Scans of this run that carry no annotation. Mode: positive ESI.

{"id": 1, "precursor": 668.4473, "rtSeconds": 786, "ions": [[668.4462,10000],[622.0339,2472],[475.7989,739],[157.1250,725],[173.1037,566],[623.3959,559],[663.1953,539],[660.4919,532],[357.2867,525],[371.2431,518],[309.2591,504],[447.2524,504],[447.2936,504],[512.4090,497]]}

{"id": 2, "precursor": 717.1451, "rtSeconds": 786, "ions": [[717.1445,10000],[609.3662,1669],[563.3927,1209],[416.3202,1197],[175.1353,1149],[447.2928,1149],[215.1545,1100],[175.0574,1064],[344.2173,1016],[281.2525,967],[696.5809,955],[144.0784,943],[341.2807,931],[496.3368,919]]}

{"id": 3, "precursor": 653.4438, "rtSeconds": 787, "ions": [[653.4372,10000],[447.2837,1138],[117.0928,998],[544.3321,865],[375.2354,834],[175.1336,795],[505.3307,795],[371.2316,787],[357.2896,701],[491.3194,670],[578.4158,662],[618.5925,639],[563.3767,623],[252.2684,600]]}

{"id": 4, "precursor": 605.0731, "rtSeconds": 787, "ions": [[605.0688,10000],[603.4111,1478],[389.2507,1254],[542.9352,1078],[157.1250,1065],[437.7804,1028],[603.3040,977],[447.2806,927],[203.0881,890],[215.1165,840],[401.2291,802],[225.1077,789],[239.2037,789],[429.2950,789]]}

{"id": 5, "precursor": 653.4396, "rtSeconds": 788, "ions": [[653.4309,10000],[621.4161,1127],[505.3239,1099],[357.2741,1089],[333.1928,947],[453.2830,909],[637.3995,909],[446.2911,872],[413.2858,767],[632.2546,767],[650.1344,758],[359.2152,729],[650.7130,701],[322.2656,691]]}

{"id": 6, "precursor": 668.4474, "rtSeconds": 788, "ions": [[668.4467,10000],[622.0268,2888],[157.1081,1195],[186.1335,1167],[649.1047,1167],[216.1509,1153],[203.1108,1083],[380.2371,1083],[117.0857,1069],[322.2000,1069],[397.7168,1069],[217.1119,1041],[505.3200,1041],[438.2802,1027]]}

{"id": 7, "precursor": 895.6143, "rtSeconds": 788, "ions": [[895.6072,10000],[117.0936,703],[893.6082,623],[491.3192,500],[375.7199,469],[839.9415,469],[723.4984,444],[233.1692,438],[756.2420,438],[864.7392,432],[446.7159,413],[215.1492,407],[810.7828,407],[843.5676,407]]}

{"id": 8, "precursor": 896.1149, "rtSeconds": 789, "ions": [[896.1087,10000],[894.3535,652],[108.0864,592],[389.2567,532],[137.1105,524],[418.7859,494],[736.8887,487],[563.3683,479],[564.2902,479],[215.1426,472],[843.5534,472],[367.2728,457],[491.3873,457],[671.0544,442]]}

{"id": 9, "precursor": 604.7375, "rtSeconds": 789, "ions": [[604.7372,10000],[402.2515,1155],[175.1283,1065],[586.4484,1031],[186.1285,986],[151.0747,919],[602.4445,897],[168.1100,875],[388.2362,852],[364.7298,841],[582.3994,818],[157.1074,773],[603.0574,773],[349.3091,762]]}

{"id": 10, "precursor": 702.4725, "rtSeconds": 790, "ions": [[702.4663,10000],[131.0839,870],[133.0908,576],[519.3172,568],[535.3242,568],[700.7012,568],[264.2757,561],[233.1769,547],[437.2931,532],[513.3325,525],[103.0401,518],[447.3057,518],[214.7925,511],[494.2812,511]]}

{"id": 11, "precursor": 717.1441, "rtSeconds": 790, "ions": [[717.1371,10000],[108.0823,1096],[380.2480,1041],[342.2113,913],[664.0971,776],[701.4897,758],[353.8692,703],[540.8437,703],[367.7233,676],[241.1683,657],[455.2869,657],[228.8104,648],[460.2817,648],[581.3580,648]]}

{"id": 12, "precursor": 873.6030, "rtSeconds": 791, "ions": [[873.5978,10000],[505.3331,647],[799.5554,557],[621.4183,512],[737.5059,507],[99.0808,492],[186.1265,487],[738.5214,482],[175.1339,467],[795.5439,462],[233.1747,436],[389.2466,421],[101.0677,391],[679.4366,371]]}

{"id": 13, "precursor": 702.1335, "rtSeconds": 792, "ions": [[702.1268,10000],[696.7009,1423],[665.4207,1093],[184.0733,1000],[194.9959,980],[461.2968,959],[506.3329,938],[621.0050,887],[117.0863,876],[432.2716,866],[497.8182,866],[132.0266,815],[621.4266,804],[687.1627,804]]}

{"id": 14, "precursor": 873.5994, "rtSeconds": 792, "ions": [[873.5969,10000],[157.1231,459],[621.4348,447],[563.3726,420],[505.3312,366],[679.4549,362],[719.4886,355],[157.1024,297],[818.8378,285],[675.6351,281],[853.5967,281],[389.2581,274],[175.1356,266],[225.0479,266]]}

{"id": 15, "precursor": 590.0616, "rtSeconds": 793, "ions": [[590.0613,10000],[115.0727,1388],[588.3884,1388],[261.1335,1293],[586.2147,1061],[447.2813,1047],[438.8009,1034],[265.2586,980],[175.1307,966],[305.2471,925],[371.2410,925],[587.3572,898],[232.1097,884],[409.7824,884]]}

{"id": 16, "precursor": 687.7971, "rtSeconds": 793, "ions": [[687.7949,10000],[157.1206,1522],[686.1866,1147],[679.4563,1137],[411.2650,1106],[446.7827,1086],[526.3425,1086],[389.2418,1056],[505.3402,1056],[380.2417,1045],[319.1699,1036],[117.0936,924],[685.4412,924],[601.4137,913]]}

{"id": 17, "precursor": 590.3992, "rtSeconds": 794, "ions": [[590.3955,10000],[313.1915,902],[157.1264,883],[331.2085,826],[389.2593,779],[438.7791,761],[429.2813,751],[466.3132,714],[317.2021,685],[268.8459,676],[199.0329,667],[210.0818,667],[379.7386,667],[142.9339,657]]}

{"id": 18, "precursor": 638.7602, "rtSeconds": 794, "ions": [[638.7601,10000],[294.2401,2185],[237.2227,2177],[381.2689,1970],[157.1014,1351],[382.2948,1004],[145.0599,976],[106.0488,939],[621.4224,939],[399.2822,891],[535.3534,891],[219.2065,863],[312.2516,816],[377.8987,807]]}

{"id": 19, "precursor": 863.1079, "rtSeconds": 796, "ions": [[389.2502,10000],[505.3286,8833],[563.3691,8032],[621.4200,7476],[186.1226,5654],[679.4514,5049],[291.2180,4878],[233.1758,4734],[175.1314,4563],[117.0913,4539],[447.2886,3591],[244.1632,3496],[795.5422,3496],[503.3246,3350]]}

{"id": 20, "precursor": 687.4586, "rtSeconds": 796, "ions": [[687.4578,10000],[175.1291,1058],[447.2834,1033],[115.0711,881],[621.4091,856],[563.3680,848],[133.0853,823],[312.2550,739],[299.1718,688],[505.3271,688],[551.3423,672],[117.9630,663],[642.1360,638],[276.1622,630]]}

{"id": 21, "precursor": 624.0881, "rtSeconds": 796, "ions": [[622.0284,10000],[540.0037,1237],[624.0845,685],[558.0191,536],[477.9907,462],[413.9757,294],[393.9724,250],[455.9854,246],[475.9913,245],[541.0065,175],[415.9725,171],[349.9678,135],[351.9581,127],[331.9544,118]]}

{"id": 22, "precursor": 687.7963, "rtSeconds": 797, "ions": [[687.7926,10000],[680.4756,807],[357.2789,531],[685.4662,520],[389.2512,486],[634.4332,486],[373.7512,475],[299.2614,464],[650.0682,448],[158.0968,442],[497.8191,426],[381.2993,415],[634.7541,415],[682.7827,409]]}

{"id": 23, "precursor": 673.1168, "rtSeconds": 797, "ions": [[673.1152,10000],[357.2792,5082],[669.9577,1904],[355.2639,1665],[215.1439,1416],[358.2757,1385],[299.2629,1206],[115.0773,1076],[339.2704,1037],[261.1854,1006],[309.2614,997],[338.2513,987],[109.1048,957],[135.1147,847]]}

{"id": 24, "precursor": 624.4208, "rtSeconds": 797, "ions": [[622.0300,10000],[540.0051,1624],[624.4191,1181],[541.0095,604],[558.0198,568],[393.9710,551],[477.9901,514],[413.9771,276],[475.9957,230],[455.9883,216],[457.9788,203],[479.0010,179],[329.9596,169],[415.9662,169]]}

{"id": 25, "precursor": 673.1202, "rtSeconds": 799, "ions": [[673.1191,10000],[357.2780,2115],[355.2623,1545],[447.2895,931],[245.1514,844],[309.2553,795],[337.2504,778],[175.1312,559],[417.2520,559],[161.1301,548],[215.1793,548],[311.2673,543],[356.2702,537],[261.1882,510]]}

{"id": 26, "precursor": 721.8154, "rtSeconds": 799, "ions": [[721.8152,10000],[186.1203,1389],[117.0924,1232],[133.0862,1165],[175.1289,1142],[374.2476,1108],[397.2127,918],[166.0901,806],[718.1121,806],[177.1145,784],[387.2448,784],[389.7278,784],[609.3635,784],[223.0282,773]]}

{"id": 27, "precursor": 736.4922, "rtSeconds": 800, "ions": [[736.4929,10000],[467.2976,1460],[679.9097,1337],[447.2711,1306],[124.0776,1230],[731.7062,1198],[732.7940,1198],[321.1874,1183],[479.2386,1167],[337.2665,1122],[173.0988,1106],[505.3288,1106],[523.3142,1091],[512.3320,1076]]}

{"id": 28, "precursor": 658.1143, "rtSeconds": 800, "ions": [[658.1058,10000],[357.2816,2880],[145.0613,2065],[447.2935,1769],[157.1282,1742],[186.1204,1573],[117.0932,1502],[503.3148,1419],[496.3072,1376],[358.2830,1278],[308.2533,1250],[179.0933,1236],[171.0698,1179],[563.3825,1138]]}

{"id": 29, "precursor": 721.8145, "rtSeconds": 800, "ions": [[721.8164,10000],[719.4882,1125],[429.2784,927],[621.4109,917],[117.0905,860],[347.7004,718],[635.4161,718],[243.0328,699],[716.8985,699],[266.9241,681],[718.8106,681],[134.0928,662],[348.2573,662],[313.1959,652]]}

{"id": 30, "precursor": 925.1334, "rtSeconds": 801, "ions": [[925.1302,10000],[433.2733,794],[607.3844,713],[922.0109,686],[466.8334,668],[177.1252,641],[115.0767,605],[563.3845,605],[796.7502,596],[814.1691,587],[119.0984,569],[238.0753,551],[322.2155,551],[724.4031,551]]}

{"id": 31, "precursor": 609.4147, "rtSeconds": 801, "ions": [[609.4091,10000],[175.1289,3877],[117.0930,1870],[255.1498,1646],[505.3358,1595],[447.2866,1492],[448.3044,1458],[228.8105,1406],[563.3643,1389],[590.4000,1338],[342.2143,1286],[157.1249,1183],[185.1279,1166],[471.3740,1166]]}

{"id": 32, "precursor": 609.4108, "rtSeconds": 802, "ions": [[609.4077,10000],[175.1280,753],[237.2254,738],[505.3269,651],[284.8196,637],[137.0986,630],[351.2292,615],[409.2697,594],[438.7926,565],[467.8379,550],[583.9233,543],[155.0933,536],[117.0914,528],[561.4352,528]]}

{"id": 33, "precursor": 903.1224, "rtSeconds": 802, "ions": [[903.1225,10000],[737.4753,670],[157.0999,665],[186.1231,557],[505.3358,464],[853.6102,379],[563.3652,361],[389.2487,356],[115.0727,342],[244.1624,337],[117.0907,319],[137.9388,319],[735.4957,319],[758.2297,319]]}

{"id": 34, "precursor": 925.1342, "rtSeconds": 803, "ions": [[925.1382,10000],[922.2697,981],[325.1731,831],[117.0871,798],[918.1221,755],[255.1688,701],[331.2266,679],[718.4748,669],[302.8318,658],[658.1000,658],[923.6301,658],[922.0114,637],[697.9048,626],[157.1224,615]]}

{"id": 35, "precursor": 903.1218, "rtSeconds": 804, "ions": [[903.1235,10000],[389.2443,521],[795.5218,398],[679.4540,395],[901.5688,395],[175.1339,362],[331.2044,345],[621.4214,335],[721.4648,335],[235.1637,315],[447.2829,312],[215.1396,282],[719.1466,279],[677.4448,265]]}

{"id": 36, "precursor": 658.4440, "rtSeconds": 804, "ions": [[658.4429,10000],[413.3058,1302],[280.2654,1146],[308.2589,1019],[326.2733,784],[251.2355,735],[309.2567,710],[145.0597,695],[395.2892,666],[357.2788,593],[535.3337,548],[389.2480,514],[396.2933,514],[351.2122,509]]}

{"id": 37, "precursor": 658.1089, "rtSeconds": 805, "ions": [[658.1099,10000],[280.2615,1577],[251.2382,1086],[395.2867,944],[308.2573,770],[357.2715,764],[592.5311,751],[313.2040,720],[424.2841,627],[431.2645,608],[656.1099,596],[448.2984,590],[496.3362,583],[327.2805,565]]}

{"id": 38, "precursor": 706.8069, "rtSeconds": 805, "ions": [[706.8037,10000],[702.4926,857],[704.4799,629],[233.1777,546],[704.9843,546],[389.2678,539],[628.4166,539],[667.9129,518],[687.4827,518],[703.8406,491],[210.1047,484],[282.1507,484],[497.3105,484],[505.3297,484]]}

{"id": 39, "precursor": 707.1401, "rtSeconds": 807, "ions": [[707.1385,10000],[175.1286,1208],[705.4633,1116],[405.2372,856],[705.4973,657],[622.4193,611],[380.2311,598],[411.2487,591],[504.3331,584],[621.4182,558],[681.4159,551],[703.4851,538],[649.4249,531],[533.3483,518]]}

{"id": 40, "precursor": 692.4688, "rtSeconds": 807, "ions": [[692.4654,10000],[389.2477,980],[144.0782,911],[157.1193,790],[639.4254,790],[313.2122,767],[133.0852,751],[689.6931,714],[175.1319,699],[677.1411,653],[688.3840,638],[215.1397,630],[463.2863,630],[689.4525,623]]}

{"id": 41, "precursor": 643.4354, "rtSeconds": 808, "ions": [[643.4318,10000],[641.4746,1165],[157.1245,1127],[317.1943,902],[607.3939,873],[641.9147,864],[411.9230,817],[157.1049,789],[563.4031,732],[511.8319,723],[524.3115,723],[233.1706,704],[479.3430,704],[495.3214,695]]}

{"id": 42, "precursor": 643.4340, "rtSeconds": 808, "ions": [[643.4343,10000],[294.2421,1057],[186.1253,947],[431.2956,741],[623.4277,679],[549.3727,604],[447.2944,597],[438.3257,569],[467.8098,562],[641.4753,555],[460.9394,515],[460.3157,501],[156.0763,494],[103.0825,473]]}

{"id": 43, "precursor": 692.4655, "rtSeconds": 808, "ions": [[692.4659,10000],[108.0854,743],[689.9358,676],[446.2932,660],[447.2889,643],[651.4235,610],[643.7709,593],[507.3061,538],[291.2218,521],[690.8666,515],[117.0884,499],[637.4153,460],[264.1803,438],[383.1823,432]]}

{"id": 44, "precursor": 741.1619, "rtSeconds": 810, "ions": [[741.1572,10000],[653.5333,1133],[475.2995,1059],[737.5358,764],[738.1669,755],[595.3541,746],[424.2776,728],[461.8672,700],[317.2192,690],[665.4416,690],[448.1891,663],[157.1012,645],[302.8388,645],[325.2161,645]]}

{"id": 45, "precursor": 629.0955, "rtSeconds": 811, "ions": [[629.0894,10000],[175.1311,1884],[166.1290,1519],[108.0859,1272],[609.4166,1174],[505.3189,1065],[563.3606,897],[433.2859,828],[322.2011,799],[447.2964,789],[118.0928,769],[379.7386,759],[580.3843,759],[525.3439,750]]}

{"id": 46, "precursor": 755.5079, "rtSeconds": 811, "ions": [[755.4995,10000],[184.0745,2454],[175.1290,1417],[380.2351,1320],[751.8478,1073],[753.8168,1073],[677.7785,986],[417.2520,974],[186.1285,925],[173.0931,900],[193.1166,888],[268.1578,863],[230.1491,851],[381.2326,851]]}

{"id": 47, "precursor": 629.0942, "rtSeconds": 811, "ions": [[629.0899,10000],[108.0823,1660],[233.1745,1042],[117.0886,950],[505.3347,886],[448.2845,827],[622.4235,820],[621.4138,742],[351.7273,716],[313.1906,710],[389.2504,696],[525.3434,586],[609.4130,586],[447.2922,560]]}

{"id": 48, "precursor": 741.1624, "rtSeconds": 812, "ions": [[741.1599,10000],[117.0889,1749],[175.1313,1246],[737.5114,1229],[233.1778,816],[444.2499,753],[519.9642,690],[645.4183,690],[462.8086,682],[697.4806,682],[737.4984,682],[397.9150,646],[467.7755,646],[317.2547,628]]}

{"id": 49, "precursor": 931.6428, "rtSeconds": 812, "ions": [[931.6392,10000],[389.2522,1124],[819.5442,1042],[206.1398,972],[425.3154,972],[737.5124,972],[351.2572,958],[150.0564,944],[186.1176,944],[680.4489,902],[804.5212,902],[873.5573,889],[923.9929,889],[571.8575,875]]}

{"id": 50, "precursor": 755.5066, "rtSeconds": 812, "ions": [[755.5046,10000],[184.0702,4673],[691.4559,2600],[365.2203,2572],[721.8876,2127],[583.3896,2100],[677.7964,2100],[715.2456,2048],[623.4030,1995],[467.3078,1968],[702.4336,1968],[702.4916,1968],[437.0226,1890],[564.3627,1890]]}

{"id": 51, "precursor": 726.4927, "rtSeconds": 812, "ions": [[726.4873,10000],[679.4618,912],[682.6888,797],[115.0711,675],[667.4326,675],[724.1490,646],[186.1230,639],[716.1082,574],[695.4388,546],[108.0864,538],[351.2162,538],[357.7397,538],[359.7203,538],[499.6629,531]]}

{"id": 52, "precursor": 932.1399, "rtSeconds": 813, "ions": [[932.1383,10000],[852.1028,745],[176.1368,739],[175.1275,712],[331.2156,712],[738.5060,544],[621.4321,525],[680.4387,512],[818.2170,512],[823.5541,453],[419.2991,447],[215.1418,440],[679.4525,440],[825.3999,428]]}

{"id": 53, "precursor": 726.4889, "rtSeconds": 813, "ions": [[726.4841,10000],[108.0887,1436],[723.4861,1436],[565.3652,835],[467.8208,810],[513.3053,793],[389.2515,785],[721.1431,768],[521.3354,751],[683.2607,643],[631.3687,626],[446.7365,609],[507.3451,609],[126.1367,601]]}

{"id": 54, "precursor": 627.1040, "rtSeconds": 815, "ions": [[447.3031,10000],[624.0267,8857],[624.4278,7192],[496.3401,7104],[623.9327,7104],[467.2967,6973],[389.2574,6885],[175.0677,6313],[331.2156,6143],[563.3699,6055],[233.1768,4956],[371.2429,4912],[625.1072,4736],[409.2647,4473]]}

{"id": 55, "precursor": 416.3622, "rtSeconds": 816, "ions": [[151.0757,10000],[150.0653,3889],[416.3649,2179],[177.0918,1938],[191.1060,1858],[121.0656,1617],[152.0812,1525],[97.0626,1364],[122.0728,1096],[149.1337,1030],[131.0816,989],[66.0997,976],[192.1053,922],[98.0675,909]]}

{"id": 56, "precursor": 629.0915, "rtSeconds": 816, "ions": [[629.0914,10000],[389.2519,828],[563.3642,615],[447.2939,436],[621.4050,370],[331.2068,339],[496.3223,323],[313.1889,317],[505.3344,295],[351.2332,292],[467.3067,290],[117.0913,284],[380.2444,279],[380.7387,246]]}

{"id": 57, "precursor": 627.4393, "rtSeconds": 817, "ions": [[389.2503,10000],[563.3800,6113],[624.0269,5991],[621.4191,5708],[313.1985,4858],[625.9365,4614],[447.2906,4575],[505.3282,4534],[342.7158,4453],[380.2406,4331],[438.2939,4128],[232.1217,4009],[564.3744,3684],[297.2162,3643]]}

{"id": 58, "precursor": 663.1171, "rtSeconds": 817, "ions": [[663.1160,10000],[117.0893,1149],[447.2864,1114],[409.2574,818],[317.1908,719],[661.4546,649],[659.7805,642],[175.1380,614],[460.3172,607],[357.2810,599],[658.0844,592],[649.3983,585],[649.3121,578],[652.4398,578]]}

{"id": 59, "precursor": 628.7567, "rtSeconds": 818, "ions": [[628.7579,10000],[447.2950,739],[621.4077,722],[389.2525,478],[467.8063,423],[505.3335,380],[497.3352,345],[448.2855,333],[467.2995,319],[496.3229,278],[313.1975,275],[409.7654,275],[506.3422,267],[439.2765,258]]}

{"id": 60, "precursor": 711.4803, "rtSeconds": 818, "ions": [[711.4794,10000],[446.2706,886],[653.4470,673],[233.1754,627],[707.4654,589],[347.2219,543],[417.2586,518],[438.2843,518],[701.4551,505],[460.2983,498],[467.8101,498],[670.2661,492],[707.8138,485],[693.4476,479]]}

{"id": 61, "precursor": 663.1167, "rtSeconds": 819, "ions": [[663.1161,10000],[175.1331,918],[117.0892,843],[460.2935,823],[660.4307,647],[660.1868,637],[622.0219,542],[371.2336,522],[661.5450,502],[607.4043,457],[528.3938,446],[609.7590,436],[491.3169,426],[545.3492,421]]}

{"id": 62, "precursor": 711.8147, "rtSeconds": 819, "ions": [[711.8098,10000],[671.4209,1274],[446.7715,1143],[409.7662,870],[621.4063,665],[175.1363,609],[347.2043,603],[611.3870,596],[99.0829,590],[371.2380,553],[389.2567,534],[487.3218,509],[405.2415,497],[658.0952,472]]}

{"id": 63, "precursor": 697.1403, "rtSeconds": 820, "ions": [[697.1300,10000],[157.1224,1733],[175.1364,1334],[108.0835,1177],[452.2940,1038],[678.4511,1010],[420.2741,973],[389.2467,936],[487.3197,936],[521.3200,917],[577.2341,899],[447.2913,844],[233.1742,834],[414.2960,788]]}

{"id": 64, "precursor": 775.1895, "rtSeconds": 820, "ions": [[775.1780,10000],[115.0737,2756],[527.8406,1654],[737.5180,1511],[669.7563,1260],[736.7109,1260],[447.2987,1244],[606.5251,1244],[396.7371,1165],[454.7785,1150],[582.0256,1150],[243.1661,1134],[640.2516,1134],[425.7588,1086]]}

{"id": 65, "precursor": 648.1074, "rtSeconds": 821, "ions": [[648.1037,10000],[621.4156,1094],[487.3247,890],[157.1265,850],[505.3377,850],[467.3195,827],[390.2506,803],[645.4356,803],[177.1225,748],[491.3164,748],[184.8843,724],[628.7474,724],[371.2400,701],[186.1291,670]]}

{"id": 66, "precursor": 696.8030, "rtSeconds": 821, "ions": [[696.8008,10000],[388.2363,1094],[137.1079,795],[693.4642,795],[447.3023,773],[414.2955,737],[395.2459,715],[175.1355,685],[693.1677,649],[375.2377,613],[610.4373,598],[668.0214,576],[190.8953,547],[554.3887,540]]}

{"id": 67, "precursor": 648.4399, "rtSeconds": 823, "ions": [[648.4404,10000],[447.2872,882],[409.2520,733],[525.3524,441],[157.1233,423],[533.3643,393],[235.1547,382],[620.4002,367],[213.9345,322],[491.3015,322],[115.0736,310],[646.3939,310],[425.2797,299],[534.2103,299]]}

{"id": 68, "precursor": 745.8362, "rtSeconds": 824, "ions": [[745.8298,10000],[692.1276,1071],[696.8254,925],[395.2491,900],[157.1171,874],[692.4647,865],[447.3013,840],[671.9376,763],[603.5264,745],[743.1452,685],[446.8101,660],[390.2761,651],[177.1161,643],[697.1158,634]]}

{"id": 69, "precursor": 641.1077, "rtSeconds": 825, "ions": [[639.4296,10000],[409.2657,9795],[313.1952,8921],[175.1330,8838],[380.2424,8838],[497.3376,7554],[447.2934,7388],[496.3283,7344],[389.2573,7095],[467.3059,6973],[357.2765,6475],[525.3452,5850],[505.3311,5645],[439.2925,5479]]}

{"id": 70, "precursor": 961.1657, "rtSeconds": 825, "ions": [[961.1631,10000],[737.5036,811],[190.9032,670],[780.2081,536],[273.1968,515],[872.7040,508],[244.1723,486],[175.1343,472],[117.0917,458],[115.0757,451],[795.5358,444],[795.1998,430],[672.4622,416],[689.0211,409]]}

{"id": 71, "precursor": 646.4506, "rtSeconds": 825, "ions": [[505.3332,10000],[389.2491,9575],[438.2870,6680],[643.7597,6680],[255.1559,5830],[563.3771,5137],[447.2933,4980],[313.2032,4749],[380.2474,4556],[409.2730,4441],[644.0919,4402],[351.7234,4363],[643.4314,4324],[175.1323,4248]]}

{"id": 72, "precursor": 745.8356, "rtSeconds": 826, "ions": [[745.8336,10000],[503.3084,784],[410.2590,710],[175.1309,704],[468.3152,643],[743.9956,569],[497.3077,527],[697.0320,527],[679.4703,496],[604.5409,490],[137.1047,484],[380.2583,484],[741.6529,471],[563.3755,465]]}

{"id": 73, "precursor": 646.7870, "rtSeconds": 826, "ions": [[389.2451,10000],[563.3748,9307],[505.3260,8896],[409.2705,8120],[564.3807,6899],[621.4196,6855],[496.3220,6162],[184.8815,6084],[643.7771,5957],[467.3102,5591],[491.3268,5225],[438.8034,4980],[186.1257,4734],[117.0882,4653]]}

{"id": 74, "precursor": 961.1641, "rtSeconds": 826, "ions": [[961.1631,10000],[853.2069,921],[387.2438,845],[264.1803,780],[756.8216,780],[191.8986,758],[563.3690,715],[155.0685,705],[790.1851,694],[951.6741,694],[760.4943,672],[959.2654,661],[737.4973,650],[168.1332,639]]}

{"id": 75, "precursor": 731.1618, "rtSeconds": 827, "ions": [[731.1577,10000],[621.4136,1136],[677.7679,975],[175.1324,903],[117.0924,750],[711.4342,750],[389.2506,677],[729.4779,661],[447.2896,652],[379.9013,604],[424.2596,588],[249.1736,580],[588.5876,580],[371.2274,572]]}

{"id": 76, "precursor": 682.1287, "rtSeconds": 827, "ions": [[682.1237,10000],[108.0844,1394],[467.3151,910],[451.2954,880],[175.1342,835],[679.4579,701],[628.7543,686],[575.0316,656],[678.4766,649],[321.2429,612],[575.3991,612],[603.3992,604],[505.3282,597],[331.2012,574]]}

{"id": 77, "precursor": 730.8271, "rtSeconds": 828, "ions": [[730.8236,10000],[417.2663,805],[641.4352,770],[447.2952,749],[313.2006,735],[677.7940,714],[679.4454,659],[563.3702,631],[679.4639,631],[461.2728,583],[509.3362,576],[623.4215,562],[707.4587,555],[311.8612,548]]}

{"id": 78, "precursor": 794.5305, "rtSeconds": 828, "ions": [[794.5334,10000],[396.2415,1927],[790.5267,1520],[233.1798,1458],[606.5485,1442],[635.4160,1395],[792.5674,1395],[524.7493,1332],[652.5009,1223],[757.9995,1191],[746.5104,1176],[519.8326,1113],[755.7601,1113],[577.8765,1097]]}

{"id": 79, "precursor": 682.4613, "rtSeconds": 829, "ions": [[682.4595,10000],[117.0894,654],[432.2800,508],[313.1965,469],[175.1348,433],[349.8746,351],[518.3524,351],[679.4662,351],[375.2254,323],[448.2868,323],[658.7943,323],[491.3253,307],[131.0884,303],[157.1012,303]]}

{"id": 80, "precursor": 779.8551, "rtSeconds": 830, "ions": [[779.8569,10000],[215.1484,1024],[403.2458,750],[389.2525,664],[157.1198,656],[777.5447,633],[679.4509,625],[766.0973,617],[169.1101,602],[244.1600,602],[307.1799,586],[740.9948,578],[773.9836,578],[775.2022,578]]}

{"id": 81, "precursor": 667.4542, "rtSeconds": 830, "ions": [[667.4460,10000],[648.1042,2232],[622.0291,1965],[664.2047,1713],[663.7769,1646],[186.1188,1580],[313.2008,1500],[157.1186,1421],[371.2412,1381],[115.0745,1367],[467.3052,1301],[496.3214,1222],[255.1592,1168],[389.2534,1116]]}

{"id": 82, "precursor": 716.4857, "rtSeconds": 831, "ions": [[716.4822,10000],[648.4351,1154],[137.1055,1068],[186.1230,1051],[99.0823,991],[424.2899,965],[157.1199,930],[621.4169,844],[713.5008,844],[177.1118,836],[284.8079,836],[447.2945,775],[117.0914,758],[339.2673,741]]}

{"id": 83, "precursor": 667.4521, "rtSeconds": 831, "ions": [[667.4515,10000],[648.1018,1027],[186.1249,951],[389.2520,917],[108.0855,909],[467.7949,786],[175.1330,703],[505.3271,675],[255.1561,648],[438.2932,641],[421.9360,634],[643.2762,627],[563.3776,613],[554.8666,606]]}

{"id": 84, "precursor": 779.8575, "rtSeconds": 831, "ions": [[779.8597,10000],[380.2546,1006],[157.1215,936],[233.1739,805],[429.2886,691],[235.1595,665],[432.2883,665],[713.9953,665],[777.9980,648],[153.0552,638],[731.4853,630],[417.2559,604],[576.3876,604],[541.8688,595]]}

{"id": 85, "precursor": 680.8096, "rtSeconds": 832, "ions": [[549.3395,10000],[460.3041,6611],[409.2553,6377],[677.4490,6265],[677.7817,6265],[670.0339,5630],[658.4395,5347],[677.4965,5117],[665.4434,5000],[638.7313,4941],[433.2832,4482],[552.8713,4482],[677.9546,4312],[380.2298,4194]]}

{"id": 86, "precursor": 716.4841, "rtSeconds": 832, "ions": [[716.4822,10000],[158.0793,641],[157.1180,622],[415.2695,585],[453.8102,554],[650.9612,516],[453.2872,510],[176.1385,504],[674.6680,504],[447.2877,498],[709.4819,498],[700.4515,492],[292.2110,485],[621.4081,485]]}

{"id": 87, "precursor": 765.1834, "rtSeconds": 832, "ions": [[765.1840,10000],[711.8246,1248],[707.1198,1100],[284.8065,1006],[390.2583,996],[391.2261,996],[357.2760,954],[677.5193,933],[460.3018,922],[763.5359,891],[762.9826,859],[667.3937,807],[149.0949,797],[108.0905,765]]}

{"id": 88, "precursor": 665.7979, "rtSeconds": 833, "ions": [[663.1061,10000],[663.9341,8687],[663.4423,8643],[621.4128,7671],[175.1339,7036],[409.2565,6611],[662.7732,6396],[380.2438,4958],[108.0836,4915],[157.1169,4915],[115.0738,4705],[244.1692,4705],[467.3046,4705],[389.2495,4153]]}

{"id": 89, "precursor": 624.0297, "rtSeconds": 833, "ions": [[622.0287,10000],[540.0046,1182],[477.9883,442],[558.0162,418],[415.9704,296],[475.9936,277],[624.0275,268],[393.9701,241],[413.9749,225],[541.0015,221],[455.9883,213],[289.9421,127],[331.9585,103]]}

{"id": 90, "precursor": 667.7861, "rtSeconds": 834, "ions": [[667.7857,10000],[175.1293,806],[621.4149,803],[664.4485,568],[496.3409,519],[564.3674,474],[622.0285,426],[157.1047,391],[447.2891,377],[467.8215,377],[662.8720,374],[467.3098,363],[117.0904,350],[496.8181,343]]}

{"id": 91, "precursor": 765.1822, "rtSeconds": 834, "ions": [[765.1766,10000],[763.0137,1075],[439.7672,988],[293.1849,862],[763.5267,862],[333.1878,804],[761.9959,804],[216.1334,717],[108.0842,698],[203.0994,698],[313.1979,688],[563.3608,678],[731.9053,678],[507.3350,668]]}

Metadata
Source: Homo sapiens
Mass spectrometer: maXis
Material: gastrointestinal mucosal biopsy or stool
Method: aqueous extract, maXis
Project: Human dataset
Keywords: Human, Gastrointestinal tract
